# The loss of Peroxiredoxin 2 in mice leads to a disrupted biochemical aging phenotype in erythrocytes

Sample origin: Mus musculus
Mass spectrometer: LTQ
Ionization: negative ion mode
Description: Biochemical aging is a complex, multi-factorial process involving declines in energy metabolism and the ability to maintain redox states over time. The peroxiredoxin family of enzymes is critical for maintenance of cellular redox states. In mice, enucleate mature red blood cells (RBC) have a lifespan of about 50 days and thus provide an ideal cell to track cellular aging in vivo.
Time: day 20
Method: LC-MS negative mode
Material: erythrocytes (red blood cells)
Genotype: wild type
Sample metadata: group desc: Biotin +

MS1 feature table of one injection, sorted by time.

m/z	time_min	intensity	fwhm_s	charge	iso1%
314.8	4.27	1.8e3	4	-	-
456.8	4.27	1.7e3	8	-	-
384.4	4.27	1.6e3	5	-	-
420.6	4.27	1.6e3	9	-	-
306.1	4.27	1.5e3	7	-	-
386.7	4.27	1.4e3	2	-	-
335.4	4.27	1.3e3	1	-	-
372.3	4.28	3.1e3	5	-	-
439.9	4.28	2.7e3	3	-	-
525.6	4.28	1.7e3	5	-	-
478.0	4.28	1.5e3	10	-	-
355.9	4.28	1.5e3	5	-	-
425.6	4.28	1.3e3	8	-	-
266.3	4.29	2.4e3	6	-	-
460.4	4.29	2.1e3	10	-	-
310.7	4.29	1.8e3	2	-	-
451.6	4.29	1.7e3	3	-	-
388.6	4.29	1.4e3	13	-	-
429.2	4.29	1.9e3	9	-	-
532.2	4.29	1.6e3	7	-	-
417.3	4.30	3.2e3	10	-	-
399.8	4.30	2.3e3	4	-	-
490.8	4.30	1.9e3	3	-	-
447.5	4.30	1.9e3	5	-	-
405.2	4.30	1.8e3	3	-	-
468.2	4.30	1.5e3	7	-	-
612.8	4.30	1.4e3	3	-	-
401.9	4.30	1.4e3	13	-	-
328.8	4.31	2.8e3	3	-	-
345.2	4.31	2.5e3	9	-	-
394.9	4.31	2.0e3	6	-	-
419.6	4.31	1.9e3	3	-	-
415.1	4.31	1.4e3	6	-	-
592.9	4.31	1.4e3	4	-	-
524.2	4.32	2.7e3	2	-	-
394.6	4.32	1.7e3	5	-	-
426.8	4.32	1.6e3	3	-	-
416.2	4.33	4.0e3	2	-	-
350.6	4.33	2.4e3	7	-	-
353.8	4.33	1.8e3	6	-	-
353.1	4.33	1.6e3	3	-	-
542.7	4.33	1.5e3	3	-	-
631.0	4.33	1.4e3	2	-	-
688.4	4.33	1.3e3	4	-	-
518.6	4.33	1.3e3	5	-	-
446.5	4.33	1.8e3	9	-	-
462.5	4.33	1.8e3	3	-	-
338.4	4.33	1.8e3	9	-	-
507.1	4.33	1.7e3	7	-	-
413.9	4.33	1.6e3	3	-	-
560.5	4.33	1.6e3	4	-	-
457.5	4.33	1.4e3	9	-	-
511.4	4.33	1.3e3	5	-	-
341.3	4.33	1.3e3	5	-	-
329.2	4.34	2.8e3	3	-	-
321.9	4.34	2.0e3	3	-	-
479.1	4.34	1.9e3	3	-	-
476.6	4.34	1.8e3	8	-	-
574.6	4.34	1.6e3	5	-	-
454.3	4.34	1.5e3	12	-	-
530.7	4.34	1.5e3	1	-	-
250.3	4.35	4.9e3	6	-	-
328.4	4.35	2.9e3	8	-	-
499.8	4.35	1.8e3	3	-	-
415.4	4.35	1.7e3	3	-	-
357.4	4.35	1.6e3	3	-	-
536.1	4.35	1.5e3	7	-	-
579.8	4.35	1.4e3	5	-	-
471.4	4.35	1.3e3	3	-	-
498.4	4.35	1.3e3	3	-	-
261.2	4.36	8.0e3	2	-	-
344.8	4.36	2.4e3	3	-	-
641.0	4.36	2.0e3	4	-	-
619.7	4.36	1.9e3	5	1	64
454.7	4.36	1.8e3	8	-	-
310.1	4.36	1.8e3	4	-	-
342.4	4.36	1.8e3	5	-	-
411.4	4.36	1.4e3	4	-	-
408.7	4.36	1.4e3	9	-	-
526.5	4.36	1.3e3	3	-	-
248.2	4.36	3.7e3	2	-	-
534.3	4.36	2.9e3	3	-	-
274.7	4.36	2.8e3	3	-	-
293.2	4.36	2.2e3	10	-	-
521.7	4.36	1.4e3	8	-	-
228.3	4.37	6.7e3	8	-	-
316.6	4.37	3.9e3	13	-	-
399.1	4.37	3.0e3	7	-	-
275.0	4.37	2.8e3	10	-	-
400.1	4.37	2.3e3	9	-	-
414.5	4.37	2.0e3	11	-	-
623.3	4.37	1.8e3	2	-	-
479.5	4.37	1.7e3	29	-	-
613.0	4.37	1.5e3	6	-	-
285.3	4.38	3.3e3	5	-	-
246.1	4.38	1.8e3	4	-	-
439.6	4.38	1.8e3	3	-	-
612.4	4.38	1.7e3	3	-	-
519.6	4.38	1.6e3	4	-	-
385.9	4.38	1.6e3	5	-	-
